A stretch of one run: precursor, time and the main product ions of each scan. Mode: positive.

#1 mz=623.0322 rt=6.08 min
m/e: 393.9693 413.9770 415.9723 455.9860 475.9950 477.9892 540.0055 541.0086 558.0156 623.0320
INTENSITY: 23 14 13 19 22 40 100 14 35 99

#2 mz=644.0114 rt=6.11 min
m/e: 152.0809 189.1254 220.1055 221.1151 233.0683 317.2111 331.1581 335.2198 351.1811 369.1995
INTENSITY: 13 79 15 29 13 12 6 100 15 6

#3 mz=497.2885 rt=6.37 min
m/e: 112.0860 184.0775 229.0849 325.2122 326.2214 353.2094 371.2162 372.2192 378.2304 497.2847
INTENSITY: 4 5 7 18 7 8 100 20 6 84

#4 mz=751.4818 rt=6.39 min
m/e: 121.0914 164.9324 177.0785 202.0686 287.0770 339.1961 583.2913 693.4757 694.4725 751.4811
INTENSITY: 1 1 1 1 1 1 1 1 1 100

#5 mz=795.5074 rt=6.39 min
m/e: 134.0905 177.1162 191.0380 194.9952 301.1741 474.3027 627.3201 729.4295 737.4930 795.5050
INTENSITY: 1 1 1 2 1 1 2 1 1 100

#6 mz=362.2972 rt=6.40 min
m/e: 102.0918 123.1186 202.1094 283.2629 284.2651 285.1863 301.1390 302.1918 340.3200 341.3193
INTENSITY: 61 47 15 100 16 10 21 58 100 25

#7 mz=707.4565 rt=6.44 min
m/e: 133.0922 263.2360 271.1597 317.0597 339.1918 351.1897 539.2623 589.5015 649.4532 707.4552
INTENSITY: 5 5 5 5 9 9 9 7 5 100

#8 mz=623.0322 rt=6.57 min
m/e: 393.9709 413.9744 415.9716 455.9860 475.9937 477.9896 540.0059 541.0101 558.0162 623.0323
INTENSITY: 22 15 13 20 22 39 100 15 34 98

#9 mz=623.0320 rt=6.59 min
m/e: 331.9544 393.9687 413.9770 415.9725 455.9870 475.9941 477.9882 540.0059 558.0167 623.0316
INTENSITY: 13 21 15 13 18 23 34 100 32 85

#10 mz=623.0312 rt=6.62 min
m/e: 393.9713 413.9767 415.9709 455.9876 475.9919 477.9885 540.0053 541.0090 558.0175 623.0316
INTENSITY: 21 14 13 19 24 39 100 12 33 91

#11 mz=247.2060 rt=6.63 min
m/e: 107.0511 124.0849 135.0820 135.1153 148.0808 163.1145 164.1128 170.1163 207.0935 231.1916
INTENSITY: 100 16 78 7 9 52 9 5 5 5

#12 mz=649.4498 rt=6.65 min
m/e: 109.0634 140.0693 147.0819 180.9235 191.0302 205.1067 241.9778 467.3127 468.3020 649.4492
INTENSITY: 3 2 2 3 2 3 2 7 2 100

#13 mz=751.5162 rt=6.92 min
m/e: 118.0959 184.1723 202.1042 284.3329 302.1897 368.3595 396.1753 449.3001 651.5247 751.5167
INTENSITY: 3 6 4 4 6 16 3 3 3 100

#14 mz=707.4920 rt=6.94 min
m/e: 131.0843 144.1071 199.0747 262.1430 323.1913 519.2474 643.9915 705.3293 705.4716 707.4944
INTENSITY: 2 2 2 2 2 4 3 2 2 100

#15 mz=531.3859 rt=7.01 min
m/e: 203.1085 251.0475 307.1103 349.1977 363.1703 364.1778 370.3371 419.2314 475.2982 531.3858
INTENSITY: 1 4 6 1 11 1 1 3 1 100

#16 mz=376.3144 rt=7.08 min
m/e: 102.0919 123.1190 128.1089 202.1082 302.1980 311.2922 312.2970 368.3537 369.3544 374.3009
INTENSITY: 81 58 14 15 56 92 20 100 24 29

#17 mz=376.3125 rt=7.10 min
m/e: 95.0858 102.0938 123.1158 202.1067 302.1925 303.2025 311.2947 312.2966 368.3518 369.3503
INTENSITY: 10 40 35 13 36 8 69 16 100 23

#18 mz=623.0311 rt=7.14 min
m/e: 331.9536 393.9708 413.9776 415.9735 455.9872 475.9957 477.9891 540.0067 558.0166 623.0322
INTENSITY: 14 28 17 15 21 28 39 100 34 90

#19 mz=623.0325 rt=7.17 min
m/e: 331.9536 393.9705 413.9774 415.9714 455.9873 475.9947 477.9914 540.0059 558.0176 623.0331
INTENSITY: 15 24 18 14 20 18 36 98 35 100

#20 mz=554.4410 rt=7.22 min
m/e: 102.0916 123.1178 283.2618 284.2649 340.3209 341.3233 366.3352 554.4401
INTENSITY: 9 9 32 6 100 15 5 9

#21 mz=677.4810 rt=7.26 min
m/e: 96.0945 151.1033 236.0921 249.9802 297.0712 298.3608 344.2018 348.1986 576.5213 677.4811
INTENSITY: 1 1 1 1 1 1 1 1 1 100

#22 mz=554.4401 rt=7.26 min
m/e: 102.0928 123.1157 283.2639 284.2667 340.2717 340.3216 341.3255 551.5963 552.6084 554.4391
INTENSITY: 12 27 34 25 7 100 23 7 14 8

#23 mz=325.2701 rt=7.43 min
m/e: 123.1183 184.1308 184.1727 196.1838 202.1082 203.1192 293.1139 307.1863 323.1777 325.2690
INTENSITY: 50 60 46 47 65 44 44 60 51 100

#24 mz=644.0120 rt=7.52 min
m/e: 117.9805 185.1018 191.1055 207.1026 220.1073 248.1051 277.1035 278.1082 347.1848 349.1949
INTENSITY: 6 7 6 7 11 11 100 7 7 12

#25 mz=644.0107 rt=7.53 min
m/e: 207.0989 220.1131 221.1132 247.0927 277.0715 277.1046 278.1115 291.1924 347.1712 644.0124
INTENSITY: 7 14 11 12 10 100 17 10 9 13

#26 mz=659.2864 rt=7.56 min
m/e: 157.0962 189.0499 189.1300 209.1243 247.0916 267.1226 312.3732 363.1118 395.0922 659.2862
INTENSITY: 2 2 2 3 14 3 2 2 2 100

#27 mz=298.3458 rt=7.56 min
m/e: 97.1042 116.0634 124.0874 144.0931 157.1062 177.1282 201.1691 243.0744 282.2813 298.3451
INTENSITY: 7 6 8 6 6 10 7 6 16 100

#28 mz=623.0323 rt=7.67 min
m/e: 331.9533 393.9699 413.9769 415.9732 455.9853 475.9937 477.9884 540.0062 558.0168 623.0314
INTENSITY: 10 18 14 14 22 20 38 92 32 100

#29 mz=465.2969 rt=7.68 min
m/e: 110.0612 201.0891 230.0982 253.1973 338.2431 339.2254 423.2791 437.3035 463.2812 465.2949
INTENSITY: 5 5 4 5 5 4 5 8 6 100

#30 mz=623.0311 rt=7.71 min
m/e: 331.9533 393.9709 413.9745 415.9728 455.9873 475.9950 477.9897 540.0055 558.0165 623.0323
INTENSITY: 10 21 10 13 15 18 38 88 29 100

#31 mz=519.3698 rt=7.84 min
m/e: 250.0632 306.1227 307.1257 362.1875 363.1910 418.2523 474.3143
INTENSITY: 8 40 6 100 20 34 11

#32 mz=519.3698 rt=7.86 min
m/e: 202.1067 250.0611 306.1270 307.1279 362.1872 363.1881 418.2491 419.2636 474.3123 517.4023
INTENSITY: 8 13 25 9 100 15 39 10 11 8

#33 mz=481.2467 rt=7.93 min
m/e: 183.0115 256.3040 284.3336 356.2273 380.1990 390.2105 425.1864 478.5267 479.2777 481.2455
INTENSITY: 11 17 10 12 11 10 24 17 20 100

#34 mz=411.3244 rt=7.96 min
m/e: 119.0874 135.0801 149.1333 173.0966 175.1124 191.1087 192.1103 205.1218 269.1928 411.3236
INTENSITY: 21 33 33 79 24 95 24 19 19 100

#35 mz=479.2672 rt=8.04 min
m/e: 133.1033 220.0276 228.2760 284.3503 285.3338 379.4262 459.1603 461.4384 477.3419 479.2643
INTENSITY: 10 9 17 12 10 10 11 10 18 100

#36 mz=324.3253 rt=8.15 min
m/e: 97.1040 105.0718 108.0925 134.0619 137.1300 170.1653 219.0678 239.1844 282.3141 324.3258
INTENSITY: 49 32 40 35 66 34 36 42 60 100

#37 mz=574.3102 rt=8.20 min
m/e: 116.0187 147.1151 203.1075 242.9879 259.1672 347.1764 361.1385 445.1976 487.2057 543.2686
INTENSITY: 100 19 22 22 19 37 20 46 22 50

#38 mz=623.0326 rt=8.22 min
m/e: 393.9703 413.9767 415.9709 455.9878 475.9929 477.9887 540.0062 541.0092 558.0158 623.0325
INTENSITY: 22 15 14 19 22 39 100 14 32 99

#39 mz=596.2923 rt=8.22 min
m/e: 117.0732 281.1117 441.2187 497.2742 498.2831 592.6760 593.3351 593.6771 594.6794 596.2935
INTENSITY: 3 3 3 5 3 25 3 58 21 100

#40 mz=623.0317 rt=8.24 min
m/e: 331.9545 393.9687 413.9750 415.9734 455.9873 475.9923 477.9890 540.0065 558.0164 623.0314
INTENSITY: 12 25 14 12 20 22 39 100 33 92

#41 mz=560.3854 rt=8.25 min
m/e: 197.0389 291.0776 347.1389 348.1414 403.2022 404.2062 459.2654 460.2679 515.3297 516.3359
INTENSITY: 4 10 40 11 100 22 34 15 20 5

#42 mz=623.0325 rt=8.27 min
m/e: 393.9713 413.9772 415.9717 455.9875 475.9926 477.9893 540.0066 541.0088 558.0168 623.0309
INTENSITY: 22 17 15 19 19 38 100 14 30 100

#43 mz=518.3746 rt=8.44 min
m/e: 249.0664 305.1303 306.1328 361.1918 362.1932 417.2546 418.2585 473.3166
INTENSITY: 8 29 4 100 17 29 9 10

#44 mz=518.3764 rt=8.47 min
m/e: 235.0484 249.0678 291.1170 305.1299 347.1754 361.1899 362.1949 403.2367 417.2559 481.2816
INTENSITY: 15 14 36 36 51 100 26 19 34 21

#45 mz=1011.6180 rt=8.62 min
m/e: 165.1257 260.1732 312.3222 378.2028 451.1935 487.3593 546.0898 766.4074 1009.6006 1011.6208
INTENSITY: 3 4 5 3 3 3 3 3 22 100

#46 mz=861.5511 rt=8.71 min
m/e: 163.1118 415.1756 416.1779 471.2346 472.2451 527.3014 528.2989 563.2313 581.2493 619.2918
INTENSITY: 11 100 20 63 12 84 19 21 12 16

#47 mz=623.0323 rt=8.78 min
m/e: 351.9600 393.9706 413.9755 415.9717 455.9880 475.9928 477.9899 540.0054 558.0147 623.0311
INTENSITY: 11 24 15 13 21 25 42 100 32 99

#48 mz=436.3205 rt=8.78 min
m/e: 122.1049 123.1175 154.1288 159.1156 195.1060 214.0171 229.0079 407.2792 434.3508 436.3170
INTENSITY: 7 6 6 6 6 6 8 6 10 100

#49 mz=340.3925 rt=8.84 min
m/e: 97.1039 107.0867 109.1028 166.1581 208.2087 338.3413 340.3932
INTENSITY: 1 1 1 1 1 6 100

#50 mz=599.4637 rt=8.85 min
m/e: 124.0881 125.0883 301.2097 317.2042 319.2244 320.2289 363.1684 497.2706 597.5092 599.4613
INTENSITY: 31 7 5 5 100 22 5 12 15 72

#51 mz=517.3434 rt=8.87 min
m/e: 251.0479 252.0481 253.0471 270.3148 307.1087 308.1124 363.1704 364.1758 419.2359 456.3845
INTENSITY: 54 9 7 8 100 23 91 18 8 7

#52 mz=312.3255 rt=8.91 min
m/e: 97.1047 98.0988 111.1039 238.2470 252.2685 280.3043 294.3144 295.3189 310.3072 312.3244
INTENSITY: 1 2 2 2 1 1 14 4 1 100

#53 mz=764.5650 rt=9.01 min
m/e: 184.0749 195.1033 496.3267 764.5642
INTENSITY: 1 1 1 100

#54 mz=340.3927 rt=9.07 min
m/e: 95.0887 110.0986 300.2860 320.3308 321.3372 338.3401 340.3931
INTENSITY: 2 1 1 3 3 27 100

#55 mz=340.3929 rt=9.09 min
m/e: 95.0834 96.0833 109.1011 110.1051 121.1027 123.1157 320.3323 321.3310 338.3429 340.3928
INTENSITY: 2 2 2 2 1 2 5 3 30 100

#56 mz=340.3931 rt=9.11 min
m/e: 320.3308 338.3405 340.3931
INTENSITY: 3 43 100

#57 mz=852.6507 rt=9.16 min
m/e: 163.1116 219.1744 371.2616 383.2551 489.3003 545.3617 546.3656 583.3389 601.4235 852.6479
INTENSITY: 67 57 23 62 49 100 36 26 51 93

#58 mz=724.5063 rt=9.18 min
m/e: 511.2594 549.3115 550.3171 567.3201 605.3738 606.3799 623.3839 661.4372 662.4393 679.4505
INTENSITY: 40 87 37 55 100 44 50 81 37 56

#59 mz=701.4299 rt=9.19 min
m/e: 125.0861 154.9647 230.0913 259.1694 260.1712 282.2742 600.5019 699.5241 699.5727 701.4307
INTENSITY: 1 1 1 3 1 1 1 1 1 100

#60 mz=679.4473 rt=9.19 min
m/e: 437.1857 493.2515 494.2545 495.2656 511.2607 549.3126 550.3177 605.3727 661.4316 662.4393
INTENSITY: 29 89 29 35 48 100 28 52 26 27

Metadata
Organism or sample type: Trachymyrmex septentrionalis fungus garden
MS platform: maXis
This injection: material: fungus garden; method: C18 reversed phase, ESI positive, maXis Q-TOF; extract: dichloromethane:methanol 2:1
Project: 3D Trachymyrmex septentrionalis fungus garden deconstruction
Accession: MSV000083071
